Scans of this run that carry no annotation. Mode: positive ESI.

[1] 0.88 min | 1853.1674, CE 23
153.250|82;
173.668|68;
191.422|75;
192.512|100;
261.499|75;
302.418|80;
630.602|81;
715.236|97;
848.153|87;
1260.282|85;
1510.808|77;
1677.197|100;
1825.274|86

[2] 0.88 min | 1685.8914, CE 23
196.251|77;
329.082|75;
393.187|76;
716.770|83;
1177.455|93;
1177.755|82;
1562.342|100

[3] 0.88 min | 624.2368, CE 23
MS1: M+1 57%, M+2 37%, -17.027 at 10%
69.979|96;
72.891|100;
82.084|99;
121.883|86;
262.269|98;
326.374|98;
369.122|95;
457.506|92;
547.905|89;
611.094|88

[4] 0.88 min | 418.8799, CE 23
50.919|94;
248.100|95;
307.883|100;
363.445|96

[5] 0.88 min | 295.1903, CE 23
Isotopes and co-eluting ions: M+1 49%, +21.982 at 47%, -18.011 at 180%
63.063|86;
67.042|81;
82.944|81;
121.037|73;
148.171|78;
179.090|85;
250.894|100

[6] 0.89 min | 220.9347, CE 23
58.979|24;
73.077|25;
90.977|100;
155.880|21;
174.106|21;
177.999|21

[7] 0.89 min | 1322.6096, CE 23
150.111|87;
162.010|92;
222.940|100;
226.869|88;
264.805|77;
272.334|99;
294.849|82;
371.848|77;
645.472|83;
645.543|89;
724.376|88;
997.117|89;
1103.927|95

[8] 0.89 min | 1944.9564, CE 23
176.624|99;
221.794|86;
261.812|89;
290.752|87;
368.144|98;
870.562|100

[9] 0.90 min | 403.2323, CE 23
68.886|100;
75.088|87;
104.000|92;
183.180|95;
202.967|84;
205.023|88

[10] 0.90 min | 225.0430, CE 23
167.893|25;
195.785|26;
216.027|24;
225.043|100

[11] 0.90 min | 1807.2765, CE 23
1367.920|100

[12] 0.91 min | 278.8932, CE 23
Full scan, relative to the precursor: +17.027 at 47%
164.798|86;
212.062|100;
222.048|98

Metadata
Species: Homo sapiens
MS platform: Thermo Orbitrap Exploris 240
Strain: HFF-hTERT fibroblasts
Time: 72 hours post infection
Treatment: HCMV infection (TB40/E-GFP)
Material: cultured fibroblast cells
This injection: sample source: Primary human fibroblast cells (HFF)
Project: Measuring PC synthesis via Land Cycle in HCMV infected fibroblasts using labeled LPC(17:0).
